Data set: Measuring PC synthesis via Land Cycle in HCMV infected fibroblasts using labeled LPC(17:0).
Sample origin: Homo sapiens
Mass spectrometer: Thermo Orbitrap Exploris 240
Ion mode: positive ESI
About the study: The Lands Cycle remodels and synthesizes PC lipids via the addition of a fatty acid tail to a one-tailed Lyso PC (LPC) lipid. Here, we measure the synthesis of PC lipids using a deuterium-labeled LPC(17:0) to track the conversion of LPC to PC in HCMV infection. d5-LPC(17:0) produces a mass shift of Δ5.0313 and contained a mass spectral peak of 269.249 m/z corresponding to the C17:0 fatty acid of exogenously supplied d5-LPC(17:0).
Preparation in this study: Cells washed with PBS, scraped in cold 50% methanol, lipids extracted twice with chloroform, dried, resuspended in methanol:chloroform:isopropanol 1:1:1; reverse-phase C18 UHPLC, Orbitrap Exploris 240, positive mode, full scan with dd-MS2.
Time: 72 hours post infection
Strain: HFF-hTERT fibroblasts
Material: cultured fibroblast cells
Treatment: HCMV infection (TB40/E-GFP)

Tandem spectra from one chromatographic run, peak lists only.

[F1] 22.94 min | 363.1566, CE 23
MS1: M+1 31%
164.9197 27
177.8846 22
182.2287 21
294.8777 38
363.1571 100

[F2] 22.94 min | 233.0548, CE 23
66.0504 19
68.9420 19
127.9242 21
133.9531 20
187.9789 23
233.0541 100

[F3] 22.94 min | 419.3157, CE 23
140.1188 71
177.2130 84
184.8454 76
214.9028 85
235.1295 100
293.7570 91
303.7035 92
341.0988 79

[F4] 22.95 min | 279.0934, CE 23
52.9806 18
65.9776 20
70.0496 17
122.0457 17
279.0937 100

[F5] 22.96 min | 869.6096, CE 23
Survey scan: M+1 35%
105.9387 13
188.1014 16
202.0889 20
221.9510 13
246.0831 12
271.9881 12
708.5408 100
869.6105 39

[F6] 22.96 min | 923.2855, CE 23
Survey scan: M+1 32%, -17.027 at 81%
251.9085 6
264.1470 7
306.0033 8
464.9282 8
838.5541 9
839.8183 7
923.2841 100

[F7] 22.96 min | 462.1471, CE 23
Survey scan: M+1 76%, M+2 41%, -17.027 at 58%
189.9378 92
203.0705 93
208.7980 100
232.0159 94

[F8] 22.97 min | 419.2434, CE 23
58.0366 100
155.0679 74
291.6799 81
332.3793 91

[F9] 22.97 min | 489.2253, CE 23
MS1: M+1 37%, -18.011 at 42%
60.9755 6
88.1188 6
151.8316 6
195.9283 6
489.2247 100

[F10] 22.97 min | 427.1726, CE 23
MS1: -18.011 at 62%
56.9608 12
93.8900 14
109.9781 14
202.0658 22
427.1726 100

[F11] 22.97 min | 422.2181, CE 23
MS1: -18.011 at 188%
52.3240 80
94.5847 100
111.4077 83
111.8411 86
112.2796 87
113.1764 84
144.5393 96
215.9646 86
376.4859 87

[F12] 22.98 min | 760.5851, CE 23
120.1242 16
184.0733 37
188.1306 18
188.9388 16
202.0597 22
221.0845 23
281.0511 44
283.0495 30
295.1035 19
299.0615 100
300.0620 49
301.0600 53
337.8434 18
355.0692 29
356.0706 32
357.0651 24
359.0286 47
360.0311 36
361.0271 46
415.0338 22
417.0335 32
429.0877 20
431.0851 85
432.0857 18
503.1085 30
504.1093 25
505.1056 71
635.6437 17

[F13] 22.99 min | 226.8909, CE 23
87.0197 35
90.9767 56
219.0556 38
226.8911 100

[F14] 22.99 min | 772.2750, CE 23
93.8536 79
126.3311 93
136.2820 90
141.6983 78
148.8492 80
166.2632 84
171.3098 87
253.6576 80
508.1151 100

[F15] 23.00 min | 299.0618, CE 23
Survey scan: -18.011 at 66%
53.1138 66
104.5574 67
173.6917 62
202.0656 100

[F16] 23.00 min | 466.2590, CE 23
62.9685 100
76.9989 86
86.9116 99
140.9186 92
166.0162 88
177.1980 94
239.7244 78
259.2146 82
319.2000 89

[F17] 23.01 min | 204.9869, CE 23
63.5686 10
79.4107 11
120.6173 12
132.3374 11
137.6461 12
138.4832 12
148.4350 11
204.9870 100

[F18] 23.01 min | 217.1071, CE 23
60.0327 21
143.0277 28
155.0699 25
180.1365 23
217.1063 100

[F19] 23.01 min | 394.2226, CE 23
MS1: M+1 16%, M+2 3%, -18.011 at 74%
117.9798 77
209.1165 100
217.9517 83
302.3034 76
370.1248 89

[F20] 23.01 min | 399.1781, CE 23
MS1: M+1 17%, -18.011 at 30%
52.9995 2
108.0266 2
275.7923 2
399.1777 100

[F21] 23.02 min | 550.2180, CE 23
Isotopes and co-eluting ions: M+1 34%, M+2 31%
163.9026 49
202.0658 100
205.1083 51
295.7077 54
337.3955 58
365.8619 54

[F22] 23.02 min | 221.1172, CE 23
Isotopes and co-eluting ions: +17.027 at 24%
59.0398 8
60.0018 8
66.8823 7
70.0314 8
82.0533 9
86.9622 8
90.9765 36
93.8642 8
174.8868 7
202.0656 18
221.1174 100

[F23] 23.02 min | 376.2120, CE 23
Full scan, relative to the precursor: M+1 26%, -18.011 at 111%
103.1230 95
116.0135 94
117.9945 83
330.1071 100

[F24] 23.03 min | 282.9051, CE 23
51.4686 94
57.2979 97
63.7686 86
77.6175 83
82.8453 95
99.6620 100
104.7046 100
121.7507 87
144.4145 90
246.3757 83

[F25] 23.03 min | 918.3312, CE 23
252.7581 39
325.1132 100
339.3847 34
501.8495 37
509.2845 39
657.5728 35
835.2941 38

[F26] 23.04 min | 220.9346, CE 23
64.8921 23
77.9234 21
90.9767 100

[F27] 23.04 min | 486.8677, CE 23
53.0615 95
55.0807 89
57.0084 100
77.0258 91
86.1085 89
103.9516 92
121.1491 88
350.8932 95

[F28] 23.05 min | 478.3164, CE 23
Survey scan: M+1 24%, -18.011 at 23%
81.9788 75
85.0125 79
100.9557 78
104.0547 71
161.9102 80
431.2531 100

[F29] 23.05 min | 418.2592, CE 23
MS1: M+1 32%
66.0108 78
66.0255 73
86.0851 70
93.9332 68
137.9679 79
171.9497 73
350.8928 100
389.0008 80

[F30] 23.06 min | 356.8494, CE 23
124.9385 71
286.0088 100

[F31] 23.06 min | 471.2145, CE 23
167.8707 40
218.9172 37
271.1624 43
331.1129 40
431.7475 38
471.2128 100

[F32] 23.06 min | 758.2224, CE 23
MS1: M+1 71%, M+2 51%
147.9409 5
149.0452 10
152.9853 5
161.0415 5
167.0556 10
191.2438 5
197.7738 5
200.8183 6
202.0890 9
221.0843 16
225.0434 9
239.0950 19
250.9303 5
281.0514 34
295.1030 7
299.0615 100
341.0184 9
355.0705 46
359.0286 36
415.0360 43
429.0883 73
451.5449 6
503.1071 55

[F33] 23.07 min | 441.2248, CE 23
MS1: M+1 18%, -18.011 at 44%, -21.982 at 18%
62.0580 4
117.0736 4
220.9892 4
305.0122 4
326.9662 4
400.9196 4
441.2245 100

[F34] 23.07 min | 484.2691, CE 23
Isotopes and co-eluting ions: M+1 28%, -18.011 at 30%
85.0033 56
104.9804 78
177.0725 65
305.2561 65
484.2743 100

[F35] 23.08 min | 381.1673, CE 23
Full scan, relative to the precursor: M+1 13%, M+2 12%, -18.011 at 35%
50.9621 6
64.0948 7
123.9854 6
145.0708 6
295.1692 7
360.3532 6
381.1668 100

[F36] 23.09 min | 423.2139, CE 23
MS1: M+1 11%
65.0381 10
76.3744 11
76.4216 10
80.0161 11
96.3601 10
135.6190 10
153.2907 9
156.6305 9
167.6127 9
173.4653 10
286.5241 11
423.2142 100

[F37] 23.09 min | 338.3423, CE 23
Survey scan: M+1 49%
50.1370 20
51.8625 19
53.7168 18
58.8102 20
72.0047 22
73.4430 28
101.6743 18
103.5582 19
105.5135 22
107.1769 18
117.8282 22
135.7339 19
215.9427 22
221.7064 20
326.6108 24
338.3416 100

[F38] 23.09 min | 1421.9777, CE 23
165.0259 16
172.2333 16
209.5631 20
214.2860 15
234.6146 17
285.2994 16
305.4625 18
1421.9746 100

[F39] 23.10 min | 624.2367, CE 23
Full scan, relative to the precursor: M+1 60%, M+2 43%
85.0838 43
221.0842 70
223.1434 45
227.9311 48
239.0955 100
239.7273 56
295.1025 60
472.1808 49
474.3306 44

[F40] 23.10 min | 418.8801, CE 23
55.0104 55
66.9710 56
67.0367 55
68.9576 56
79.9643 53
94.0085 52
125.9984 51
202.0655 100
305.1213 52
350.8936 85

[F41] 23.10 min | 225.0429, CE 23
57.9345 82
75.9505 74
121.1068 84
159.1462 80
176.1683 81
225.0428 100

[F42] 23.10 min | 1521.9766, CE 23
187.6967 21
218.1800 17
267.1906 18
744.8371 18
934.4857 18
1009.2544 19
1521.9708 100

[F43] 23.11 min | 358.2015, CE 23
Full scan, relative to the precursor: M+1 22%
52.6290 90
52.7982 86
64.3241 87
78.8848 99
100.4340 81
109.2763 91
111.4507 86
245.7078 100
257.3755 84
279.3466 98
331.5576 97

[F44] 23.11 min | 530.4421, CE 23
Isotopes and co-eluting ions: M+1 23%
57.9022 84
60.0615 89
91.9352 88
117.9260 82
206.7863 100
308.3369 82

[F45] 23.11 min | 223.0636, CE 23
83.9965 15
183.9238 18
223.0637 100

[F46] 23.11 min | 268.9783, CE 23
51.3802 97
53.8339 100
56.7380 95
57.1349 85
57.2326 95
100.8149 75
103.8821 85
109.7930 74
123.6896 79
139.4177 79
152.9471 78
229.3300 86
261.5618 87

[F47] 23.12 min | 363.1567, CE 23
52.0442 20
94.0564 18
118.1601 18
233.0542 38
243.1515 21
294.8781 33
363.1557 100

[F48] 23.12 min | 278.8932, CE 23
68.9668 84
76.0324 77
76.0685 91
105.0146 84
122.8407 91
259.7898 100

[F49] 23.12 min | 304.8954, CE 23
50.4772 48
53.4377 53
59.2253 50
65.3658 45
74.6374 48
81.1961 55
85.8962 50
187.9686 53
189.3018 50
202.0658 100
220.6285 49

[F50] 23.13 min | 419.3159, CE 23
112.9873 73
129.0933 77
131.8837 100
137.1692 88
257.9993 84
282.9072 98
288.9235 90

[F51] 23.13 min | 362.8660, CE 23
52.0231 46
98.0669 43
110.9649 52
202.0890 100
294.8775 76
303.9170 54
308.7379 50
